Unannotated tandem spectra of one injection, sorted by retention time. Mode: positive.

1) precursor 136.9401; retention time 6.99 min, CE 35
  43.0177:36
  65.0383:50
  67.0292:34
  71.9262:32
  81.0110:30
  91.0540:69
  92.0574:66
  94.0648:100

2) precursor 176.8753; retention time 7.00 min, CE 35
  45.0334:48
  59.0728:27
  63.9989:21
  78.9572:22
  118.0858:81
  120.0875:28
  134.0959:37
  159.8633:23
  175.2186:24
  176.8747:100

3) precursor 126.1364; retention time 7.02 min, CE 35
  41.0384:57
  61.9941:32
  62.0885:82
  69.0332:100
  80.0491:37
  81.0443:89
  119.9754:29

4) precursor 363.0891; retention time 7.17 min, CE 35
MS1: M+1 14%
  59.0602:13
  63.0928:14
  107.0122:12
  116.8366:13
  136.0915:12
  152.9843:14
  191.0697:31
  201.0366:29
  238.9349:11
  363.0888:100

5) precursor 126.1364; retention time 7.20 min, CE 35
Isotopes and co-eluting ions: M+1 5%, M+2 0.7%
  41.0384:3
  42.0337:2
  42.0416:13
  44.0461:6
  46.0696:1
  46.9060:1
  48.0744:12
  49.0584:4
  58.0697:6
  60.0743:9
  61.0916:28
  62.0884:100
  65.0865:13
  67.9950:2
  69.0332:4
  69.0445:2
  81.0443:9
  104.0040:1
  126.1359:12

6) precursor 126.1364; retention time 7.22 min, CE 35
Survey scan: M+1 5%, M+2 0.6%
  42.0416:15
  44.0463:12
  59.0731:12
  61.0777:13
  61.0917:18
  62.0242:10
  62.0884:75
  62.0950:39
  63.0918:100
  65.8833:10
  66.0900:18
  81.0444:15

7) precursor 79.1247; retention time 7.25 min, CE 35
  43.0589:11
  44.0463:13
  44.3778:13
  45.8103:13
  46.6678:13
  50.7253:24
  51.8709:11
  55.0175:15
  55.0482:12
  59.4974:11
  61.0822:46
  61.0916:100
  62.0885:16
  62.0979:22
  74.2829:11
  79.1244:93

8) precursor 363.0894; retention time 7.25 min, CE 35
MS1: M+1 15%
  53.0252:6
  62.9815:10
  80.9475:8
  88.8614:7
  128.9529:7
  133.9823:15
  162.0504:6
  170.1003:13
  191.0702:11
  201.0362:18
  277.2946:6
  363.0892:100

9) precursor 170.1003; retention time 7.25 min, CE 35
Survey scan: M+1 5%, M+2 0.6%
  55.0541:2
  61.9383:2
  62.9815:3
  68.0493:5
  70.0649:7
  111.0913:6
  128.9532:7
  170.1001:100

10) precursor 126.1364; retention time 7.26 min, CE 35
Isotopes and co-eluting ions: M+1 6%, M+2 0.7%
  41.6410:10
  42.6486:11
  43.6079:10
  44.3385:10
  46.6277:10
  62.0979:37
  66.0586:9
  70.5650:9
  76.5586:10
  80.1306:100
  81.1340:12
  82.1375:17
  93.9084:10
  98.2213:10
  103.2023:11
  118.5332:10
  121.1500:12

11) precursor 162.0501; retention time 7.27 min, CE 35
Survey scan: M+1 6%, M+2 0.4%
  45.5119:1
  48.7293:2
  49.6424:2
  49.7744:2
  50.3627:2
  53.7412:2
  58.2361:2
  64.4158:2
  91.4606:2
  94.1457:2
  96.5688:2
  99.9526:2
  109.4028:2
  124.2570:2
  131.1745:1
  142.3409:2
  145.3171:2
  162.0500:100

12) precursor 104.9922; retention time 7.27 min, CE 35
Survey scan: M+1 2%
  42.0337:4
  44.0492:4
  58.0648:100
  59.0682:15
  60.0804:4
  64.0154:59
  73.9514:3
  104.9920:7

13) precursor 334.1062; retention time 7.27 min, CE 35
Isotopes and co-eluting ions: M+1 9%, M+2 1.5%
  170.1002:100

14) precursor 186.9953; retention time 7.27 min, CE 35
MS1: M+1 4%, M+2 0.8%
  104.9919:100

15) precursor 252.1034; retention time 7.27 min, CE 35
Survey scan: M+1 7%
  170.1001:100

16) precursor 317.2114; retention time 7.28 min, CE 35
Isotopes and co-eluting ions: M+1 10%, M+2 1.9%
  170.1001:100

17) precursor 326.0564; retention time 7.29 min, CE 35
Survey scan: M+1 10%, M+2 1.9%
  104.9920:1
  160.0343:1
  162.0500:100

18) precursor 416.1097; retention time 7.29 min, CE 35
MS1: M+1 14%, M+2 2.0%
  104.9919:1
  170.0999:100
  252.1028:3
  334.1058:4

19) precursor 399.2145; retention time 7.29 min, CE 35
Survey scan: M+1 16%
  170.1001:100
  317.2119:3

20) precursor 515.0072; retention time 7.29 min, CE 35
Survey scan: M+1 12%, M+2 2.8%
  104.9923:100
  186.9954:78
  268.9985:83
  351.0013:1

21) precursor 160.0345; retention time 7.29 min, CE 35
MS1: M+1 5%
  49.9805:2
  102.0860:3
  152.9838:3
  160.0338:100

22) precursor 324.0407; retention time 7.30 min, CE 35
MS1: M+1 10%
  160.0343:100

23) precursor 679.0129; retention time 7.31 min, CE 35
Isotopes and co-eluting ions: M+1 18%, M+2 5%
  104.9921:71
  186.9952:80
  268.9982:100
  351.0011:11
  433.0038:32
  515.0066:4

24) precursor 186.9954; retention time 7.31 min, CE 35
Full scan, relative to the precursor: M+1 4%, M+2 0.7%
  42.9330:26
  45.9628:26
  104.9918:100
  105.9953:92

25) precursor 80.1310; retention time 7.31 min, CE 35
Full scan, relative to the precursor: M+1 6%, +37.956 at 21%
  42.0416:8
  44.0462:31
  45.0525:2
  48.0744:5
  58.0697:3
  60.0743:25
  61.0807:2
  61.0916:6
  62.0884:100

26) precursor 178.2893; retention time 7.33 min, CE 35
  44.0201:46
  49.2610:47
  54.7832:55
  59.2672:55
  61.7336:48
  89.0678:55
  96.4501:55
  129.7894:69
  145.0599:49
  146.4969:52
  178.2928:100

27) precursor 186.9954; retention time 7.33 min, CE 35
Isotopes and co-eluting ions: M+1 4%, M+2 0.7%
  40.0413:8
  47.5524:9
  50.4874:8
  57.3592:9
  69.8275:8
  73.2221:9
  127.3559:9
  153.0988:8
  163.2475:9
  167.7332:9
  178.2902:100

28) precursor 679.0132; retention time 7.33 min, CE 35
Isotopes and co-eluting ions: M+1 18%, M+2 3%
  104.9921:99
  105.9955:13
  186.9952:90
  187.9986:25
  268.9981:100
  270.0015:50
  351.0013:9
  352.0045:6
  379.2281:1
  433.0040:17
  434.0073:27
  510.2045:1
  515.0041:2
  516.0097:4

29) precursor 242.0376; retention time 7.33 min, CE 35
  104.9919:13
  119.0074:9
  154.0805:5
  160.0340:100

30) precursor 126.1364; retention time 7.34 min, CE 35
  42.0417:11
  43.0163:5
  44.0462:8
  48.0744:8
  55.0208:5
  58.0698:10
  60.0742:14
  61.0916:33
  62.0884:100
  65.0867:8
  69.0333:8
  98.0647:5
  100.0357:5
  106.9735:5
  126.1359:14

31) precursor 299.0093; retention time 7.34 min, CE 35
  104.9918:2
  135.0024:100

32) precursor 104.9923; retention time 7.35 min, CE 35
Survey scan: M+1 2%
  41.5823:43
  60.1317:53
  64.0156:100
  64.1671:47
  80.3785:50
  92.1566:42

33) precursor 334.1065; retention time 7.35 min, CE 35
  104.9921:1
  169.9857:40
  170.1001:100

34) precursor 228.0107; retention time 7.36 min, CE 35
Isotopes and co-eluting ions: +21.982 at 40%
  104.9920:100

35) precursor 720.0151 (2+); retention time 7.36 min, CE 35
  104.9921:23
  186.9952:56
  187.9985:2
  268.9984:100
  270.0014:5
  351.0012:7
  433.0041:36
  434.0075:3
  515.0070:33
  516.0101:4
  597.0099:8
  598.0134:1
  679.0125:5
  761.0152:2

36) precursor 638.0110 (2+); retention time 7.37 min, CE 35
  104.9921:30
  178.2919:2
  185.0044:2
  186.9951:64
  187.9984:2
  206.9861:1
  268.9980:100
  270.0013:5
  331.9948:2
  351.0011:7
  433.0038:33
  434.0073:3
  515.0065:23
  516.0093:3
  597.0095:4
  679.0123:1

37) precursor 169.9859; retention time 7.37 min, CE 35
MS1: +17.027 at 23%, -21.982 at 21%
  45.9326:24
  76.9036:26
  93.1211:27
  169.9853:100

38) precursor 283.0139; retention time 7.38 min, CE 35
  76.1090:5
  89.9292:4
  97.1167:5
  104.9919:100
  118.9711:6
  119.0075:65
  160.0343:5
  168.8998:5

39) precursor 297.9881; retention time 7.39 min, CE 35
  51.0719:1
  53.0230:1
  61.9992:2
  62.9814:13
  70.0990:1
  86.1193:1
  114.9904:2
  133.9819:100
  134.0183:4
  135.0023:4
  155.9643:3
  251.0860:2
  257.1616:6

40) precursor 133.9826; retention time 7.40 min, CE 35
  42.7552:15
  43.1538:16
  44.2284:17
  50.7254:36
  51.0795:17
  52.6158:20
  62.9815:100
  73.4465:16
  75.5809:18
  98.5655:16
  106.3326:15
  121.8936:16

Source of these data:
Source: Homo sapiens
Instrument: Thermo Orbitrap Fusion Lumos Tribrid
Run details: time: day 28 after CAR T infusion; treatment: CD19 CAR T cell therapy; clinical group: leukemia, short-term responder to CD19 CAR T therapy; material: bone marrow serum; method: HILIC positive; sample source: Bone marrow serum
Data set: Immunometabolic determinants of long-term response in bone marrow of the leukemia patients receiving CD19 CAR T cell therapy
